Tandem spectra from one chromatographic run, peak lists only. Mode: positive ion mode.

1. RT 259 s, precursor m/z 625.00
- LARGE [above 20% of base peak]: 365.1206	475.3247	544.2531	620.3982	621.4009
- MEDIUM [5-20%]: 112.1121	149.0235	279.1180	279.1618	291.1203	320.2214	366.1246	500.2631	508.2979

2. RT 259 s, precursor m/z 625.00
- LARGE [above 20% of base peak]: 365.1205	500.2639	544.2536	620.3985
- MEDIUM [5-20%]: 278.1900	279.1179	291.1206	348.2167	366.1244	396.2539	475.3251	508.2990	545.2571	621.4017

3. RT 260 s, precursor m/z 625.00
- LARGE [above 20% of base peak]: 365.1206	544.2537	620.3986
- MEDIUM [5-20%]: 278.1904	279.1192	348.2169	366.1248	396.2526	475.3252	500.2635	508.2986	545.2574	569.3134	621.4021

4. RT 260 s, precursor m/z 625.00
- LARGE [above 20% of base peak]: 365.1204	569.3134	620.3986
- MEDIUM [5-20%]: 279.1192	312.1957	348.2169	366.1245	396.2526	475.3246	500.2636	508.2988	544.2532	570.3171	621.4017

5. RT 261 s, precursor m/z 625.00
- LARGE [above 20% of base peak]: 279.1196	312.1960	365.1205	508.2987	569.3138	570.3173	620.3992
- MEDIUM [5-20%]: 112.1125	348.2178	366.1245	396.2531	500.2634	544.2542	621.4018

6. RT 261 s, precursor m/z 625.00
- LARGE [above 20% of base peak]: 279.1197	312.1958	365.1206	508.2989	569.3138	570.3170	620.3990
- MEDIUM [5-20%]: 112.1123	313.1989	366.1249	509.3017	571.3191	585.2874	621.4019

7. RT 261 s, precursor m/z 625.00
- LARGE [above 20% of base peak]: 312.1956	569.3137	570.3173	620.3990
- MEDIUM [5-20%]: 112.1125	279.1194	313.1990	365.1216	508.2993	571.3204	585.2877	621.4018
- SMALL [below 5%]: 133.0875	509.3016

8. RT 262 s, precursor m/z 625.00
- LARGE [above 20% of base peak]: 312.1957	569.3140	570.3174	620.3990
- MEDIUM [5-20%]: 279.1196	313.1984	508.2993	571.3198	585.2877	621.4019
- SMALL [below 5%]: 112.1127	133.0876	291.1201	365.1228

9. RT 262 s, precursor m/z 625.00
- LARGE [above 20% of base peak]: 312.1958	569.3141	570.3172	620.3990
- MEDIUM [5-20%]: 279.1199	291.1210	313.1986	508.2992	571.3197	585.2880	621.4027
- SMALL [below 5%]: 112.1125	133.0879	569.5556

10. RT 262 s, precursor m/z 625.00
- LARGE [above 20% of base peak]: 569.3146	570.3177
- MEDIUM [5-20%]: 279.1200	312.1961	508.2998	571.3201	585.2880	620.3995	621.4025
- SMALL [below 5%]: 133.0879	149.0238	204.9811	547.3333	569.5558

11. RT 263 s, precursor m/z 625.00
- LARGE [above 20% of base peak]: 569.3140	570.3180
- MEDIUM [5-20%]: 133.0870	279.1205	508.2993	585.2875	620.3990
- SMALL [below 5%]: 149.0234	204.9810	280.1245	312.1953	547.3325	571.3211	621.4015

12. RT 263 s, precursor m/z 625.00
- LARGE [above 20% of base peak]: 569.3141	570.3167
- MEDIUM [5-20%]: 279.1204	585.2880	620.3992
- SMALL [below 5%]: 133.0866	177.1123	508.2996	547.3322	571.3190

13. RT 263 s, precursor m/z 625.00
- LARGE [above 20% of base peak]: 569.3136	570.3179
- MEDIUM [5-20%]: 279.1204	585.2882
- SMALL [below 5%]: 133.0872	508.2993	547.3326	571.3185	583.2936	620.3991

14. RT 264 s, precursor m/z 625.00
- LARGE [above 20% of base peak]: 279.1199	330.2066	569.3144	570.3174
- MEDIUM [5-20%]: 112.1124	184.1335	282.1857	312.1947	331.2101	571.3195	583.2936	585.2883	620.3989
- SMALL [below 5%]: 411.1984

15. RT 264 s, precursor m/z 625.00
- LARGE [above 20% of base peak]: 184.1332	279.1197	282.1855	330.2066	331.2097	569.3143	570.3176	620.3985
- MEDIUM [5-20%]: 112.1125	166.1227	284.2220	311.1815	312.1956	421.2407

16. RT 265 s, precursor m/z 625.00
- LARGE [above 20% of base peak]: 166.1231	184.1336	279.1195	282.1856	284.2225	330.2068	331.2099	569.3141
- MEDIUM [5-20%]: 112.1124	208.1127	312.1955	421.2410	435.2204	620.3987

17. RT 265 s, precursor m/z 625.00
- LARGE [above 20% of base peak]: 166.1228	184.1334	279.1194	282.1857	284.2223	311.1811	330.2063	331.2092	421.2403
- MEDIUM [5-20%]: 112.1122	281.1006	312.1951	381.1864	435.2198

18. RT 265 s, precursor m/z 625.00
- LARGE [above 20% of base peak]: 112.1124	166.1232	184.1337	227.0596	273.1678	279.1197	281.1011	284.2226	311.1828	312.1942	330.2066	381.1862	421.2411	435.2199

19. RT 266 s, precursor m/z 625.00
- LARGE [above 20% of base peak]: 91.0545	112.1122	123.0807	184.1333	227.0596	273.1671	279.1192	281.1004	311.1819	330.2057	381.1860	421.2406	435.2196	449.3095

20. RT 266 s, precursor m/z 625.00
- LARGE [above 20% of base peak]: 91.0544	112.1124	227.0603	273.1675	279.1195	281.1003	311.1826	330.2062	381.1848	421.2408	428.2800	435.2203	449.3095	465.2668

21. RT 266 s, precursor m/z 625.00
- LARGE [above 20% of base peak]: 91.0545	112.1124	263.1274	273.1675	279.1190	281.1004	311.1827	330.2065	381.1860	421.2410	428.2797	435.2201	449.3096	465.2668

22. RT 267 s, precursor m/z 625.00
- LARGE [above 20% of base peak]: 91.0544	112.1124	249.1107	263.1270	273.1673	279.1193	281.1007	311.1820	381.1854	421.2406	428.2790	435.2202	449.3093	465.2669

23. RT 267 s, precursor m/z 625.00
- LARGE [above 20% of base peak]: 91.0546	112.1125	172.0874	198.0668	249.1113	263.1262	273.1674	279.1194	281.1002	311.1829	381.1861	421.2411	428.2791	435.2202

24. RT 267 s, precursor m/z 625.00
- LARGE [above 20% of base peak]: 91.0547	112.1127	172.0870	193.0845	198.0669	243.0881	273.1675	279.1191	281.1000	311.1827	381.1875	421.2403	428.2791	435.2198

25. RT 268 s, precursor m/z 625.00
- LARGE [above 20% of base peak]: 91.0544	112.1124	193.0841	273.1673	279.1184	281.0998	311.1815	326.1750	381.1872	411.1978	421.2405	435.2203	602.2955
- MEDIUM [5-20%]: 198.0663

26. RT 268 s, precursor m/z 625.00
- LARGE [above 20% of base peak]: 112.1125	169.0886	193.0839	273.1676	279.1150	281.1000	284.1647	326.1751	421.2403	435.2195
- MEDIUM [5-20%]: 249.1104	311.1816	411.1984	449.3084

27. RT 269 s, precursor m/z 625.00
- LARGE [above 20% of base peak]: 112.1123	169.0884	193.0840	273.1675	281.1002	284.1646	326.1747	421.2403	435.2188	449.3088
- MEDIUM [5-20%]: 91.0540	154.0653	249.1103	337.1583

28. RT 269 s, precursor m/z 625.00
- LARGE [above 20% of base peak]: 112.1126	154.0656	169.0888	193.0842	249.1105	273.1679	281.1001	284.1650	326.1753	421.2402	435.2201	449.3096	613.3401
- MEDIUM [5-20%]: 91.0545

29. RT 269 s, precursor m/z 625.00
- LARGE [above 20% of base peak]: 112.1125	169.0886	249.1105	273.1678	281.1002	284.1651	421.2406	435.2200	613.3407
- MEDIUM [5-20%]: 91.0544	154.0657	193.0847	311.1829	614.3439

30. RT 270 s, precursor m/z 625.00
- LARGE [above 20% of base peak]: 112.1126	273.1678	421.2409	435.2200	613.3405	614.3438
- MEDIUM [5-20%]: 91.0544	169.0886	249.1106	274.1717	281.1010	284.1654	311.1824	588.4096

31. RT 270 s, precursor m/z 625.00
- LARGE [above 20% of base peak]: 273.1677	296.2012	421.2412	613.3403	614.3444
- MEDIUM [5-20%]: 91.0544	112.1125	249.1108	274.1717	297.2038	381.1864	435.2200	588.4099	615.3445

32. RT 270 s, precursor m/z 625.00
- LARGE [above 20% of base peak]: 273.1674	296.2013	297.2042	613.3403	614.3438
- MEDIUM [5-20%]: 112.1123	249.1105	340.2282	421.2409	435.2198	588.4089
- SMALL [below 5%]: 274.1710	533.1746	615.3448

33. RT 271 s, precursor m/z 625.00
- LARGE [above 20% of base peak]: 273.1677	296.2011	297.2061	613.3399	614.3436
- MEDIUM [5-20%]: 194.0965	264.1749	281.1773	421.2404	435.2197	588.4088	615.3463
- SMALL [below 5%]: 340.2273	533.1739

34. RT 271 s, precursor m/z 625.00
- LARGE [above 20% of base peak]: 296.2012	297.2047	613.3406
- MEDIUM [5-20%]: 273.1678	614.3445
- SMALL [below 5%]: 194.0970	195.1035	208.1127	264.1753	281.1777	298.2070	421.2414	533.1747	615.3467

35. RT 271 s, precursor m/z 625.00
- LARGE [above 20% of base peak]: 296.2012	613.3403
- MEDIUM [5-20%]: 273.1677	297.2044	614.3441
- SMALL [below 5%]: 194.0964	195.1035	264.1751	281.1776	298.2084

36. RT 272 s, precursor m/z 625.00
- LARGE [above 20% of base peak]: 296.2011	297.2044
- MEDIUM [5-20%]: 613.3402
- SMALL [below 5%]: 194.0964	264.1750	273.1679	281.1775	614.3451

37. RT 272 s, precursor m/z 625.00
- LARGE [above 20% of base peak]: 296.2014	297.2046	613.3413
- MEDIUM [5-20%]: 614.3434
- SMALL [below 5%]: 194.0964	264.1748	273.1675

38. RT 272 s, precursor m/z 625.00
- LARGE [above 20% of base peak]: 296.2014	613.3398
- MEDIUM [5-20%]: 297.2044	614.3454
- SMALL [below 5%]: 273.1673	294.1852	615.3482

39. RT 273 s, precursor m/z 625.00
- LARGE [above 20% of base peak]: 294.1853	296.2011	297.2042	613.3401
- MEDIUM [5-20%]: 195.1040	273.1678	295.1886	614.3438
- SMALL [below 5%]: 133.0874	194.0966	249.1107	285.1848	381.1872	615.3454

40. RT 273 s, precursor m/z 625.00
- LARGE [above 20% of base peak]: 294.1855	295.1880	296.2008	613.3403
- MEDIUM [5-20%]: 112.1125	194.0965	195.1044	249.1104	273.1675	285.1851	297.2035	381.1877	391.2083	614.3439

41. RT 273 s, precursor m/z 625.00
- LARGE [above 20% of base peak]: 294.1854	295.1882	296.2004
- MEDIUM [5-20%]: 194.0968	195.1047	269.1899	273.1676	285.1851	297.2024	381.1872	391.2085	613.3403
- SMALL [below 5%]: 112.1123	251.1747

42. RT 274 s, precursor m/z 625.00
- LARGE [above 20% of base peak]: 294.1858	295.1886
- MEDIUM [5-20%]: 112.1124	194.0972	195.1051	208.1129	269.1909	273.1678	277.1462	296.2010	337.1620	381.1885	391.2098	449.3093

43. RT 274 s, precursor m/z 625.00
- LARGE [above 20% of base peak]: 273.1677	294.1855	295.1877	391.2089
- MEDIUM [5-20%]: 112.1121	193.0854	195.1051	208.1140	269.1905	277.1459	296.2006	337.1623	381.1872	449.3098

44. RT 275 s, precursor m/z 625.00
- LARGE [above 20% of base peak]: 112.1122	193.0849	195.1056	208.1135	273.1674	277.1461	294.1855	296.2006	337.1621	351.1781	381.1866	391.2101	449.3091	621.3834

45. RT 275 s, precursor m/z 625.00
- LARGE [above 20% of base peak]: 112.1123	193.0849	208.1139	249.1476	273.1676	277.1461	294.1852	296.2008	330.2071	337.1614	351.1795	381.1873	449.3093	621.3825

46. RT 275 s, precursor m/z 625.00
- LARGE [above 20% of base peak]: 112.1124	193.0841	208.1126	273.1674	282.1855	294.1851	296.2010	330.2065	331.2087	337.1616	351.1782	449.3089	465.2667	621.3829

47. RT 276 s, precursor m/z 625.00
- LARGE [above 20% of base peak]: 282.1854	330.2065	331.2094
- MEDIUM [5-20%]: 91.0546	112.1123	193.0845	273.1678	283.1884	296.2010	337.1618	351.1768	465.2672	479.2463	621.3832

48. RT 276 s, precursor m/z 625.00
- LARGE [above 20% of base peak]: 282.1855	330.2068	331.2097
- MEDIUM [5-20%]: 112.1125	283.1884	296.2004	337.1618	351.1770	458.2542	465.2662	621.3836
- SMALL [below 5%]: 169.0888	193.0844	270.1860

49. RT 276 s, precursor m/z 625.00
- LARGE [above 20% of base peak]: 282.1855	330.2067	331.2098
- MEDIUM [5-20%]: 169.0883	186.0919	193.0848	270.1865	283.1888	296.2010	337.1622	351.1766	458.2542	465.2666	621.3830

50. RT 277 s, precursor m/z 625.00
- LARGE [above 20% of base peak]: 282.1857	330.2068	331.2098
- MEDIUM [5-20%]: 112.1127	186.0920	270.1865	283.1884	296.2011	337.1611	351.1780	458.2536	465.2669	479.2465	621.3832

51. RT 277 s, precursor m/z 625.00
- LARGE [above 20% of base peak]: 282.1856	296.2010	330.2065	331.2094	465.2667	621.3828
- MEDIUM [5-20%]: 112.1124	186.0920	270.1855	283.1879	337.1616	351.1763	474.2487	479.2457

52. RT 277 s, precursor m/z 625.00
- LARGE [above 20% of base peak]: 91.0544	112.1123	282.1855	293.1373	296.2005	330.2062	331.2090	351.1765	465.2663	474.2480	479.2458	621.3834	622.3859
- MEDIUM [5-20%]: 323.1469

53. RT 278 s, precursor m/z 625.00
- LARGE [above 20% of base peak]: 91.0545	112.1125	211.1119	282.1853	293.1376	296.2008	323.1483	330.2059	351.1756	465.2673	474.2491	479.2463	621.3835	622.3873

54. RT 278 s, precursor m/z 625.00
- LARGE [above 20% of base peak]: 91.0544	112.1123	200.0712	211.1114	293.1372	315.1951	323.1473	351.1762	428.2792	465.2666	479.2459	499.2302	621.3822	622.3864

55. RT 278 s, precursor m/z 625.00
- LARGE [above 20% of base peak]: 112.1124	200.0712	211.1117	293.1369	315.1946	323.1473	351.1765	428.2789	465.2668	466.2736	479.2469	499.2293	621.3833	622.3862

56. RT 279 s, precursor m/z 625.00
- LARGE [above 20% of base peak]: 91.0545	112.1122	149.0238	211.1119	293.1366	315.1946	323.1471	351.1769	428.2802	465.2668	479.2453	499.2301	621.3835	622.3854

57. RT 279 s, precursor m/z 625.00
- LARGE [above 20% of base peak]: 91.0543	112.1124	133.0874	149.0239	211.1118	293.1366	323.1473	396.2547	428.2788	465.2665	479.2453	621.3834	622.3870
- MEDIUM [5-20%]: 337.1609

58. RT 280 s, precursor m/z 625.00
- LARGE [above 20% of base peak]: 112.1126	133.0884	149.0237	293.1362	307.1516	323.1468	329.1748	396.2534	463.2339	465.2661	479.2458	491.2268	621.3828	622.3865

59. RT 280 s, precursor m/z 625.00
- LARGE [above 20% of base peak]: 112.1123	133.0881	149.0235	293.1369	311.1662	323.1471	329.1750	337.1633	463.2338	465.2664	479.2455	491.2280	621.3832	622.3853

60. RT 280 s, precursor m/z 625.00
- LARGE [above 20% of base peak]: 112.1122	133.0873	149.0237	177.1128	293.1372	323.1460	329.1756	335.1291	463.2329	465.2665	466.2710	479.2456	491.2276	621.3832

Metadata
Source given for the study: cover crops
Preparation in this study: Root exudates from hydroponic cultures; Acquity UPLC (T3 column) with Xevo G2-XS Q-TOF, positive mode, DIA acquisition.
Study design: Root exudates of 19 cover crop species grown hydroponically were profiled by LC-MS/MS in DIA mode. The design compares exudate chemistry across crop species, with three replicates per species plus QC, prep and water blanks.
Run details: material: root exudate; method: UPLC T3 column, positive mode, Q-TOF DIA; setting: hydroponic
Title: CoverCrop RootExudates LCMS/MS DIA
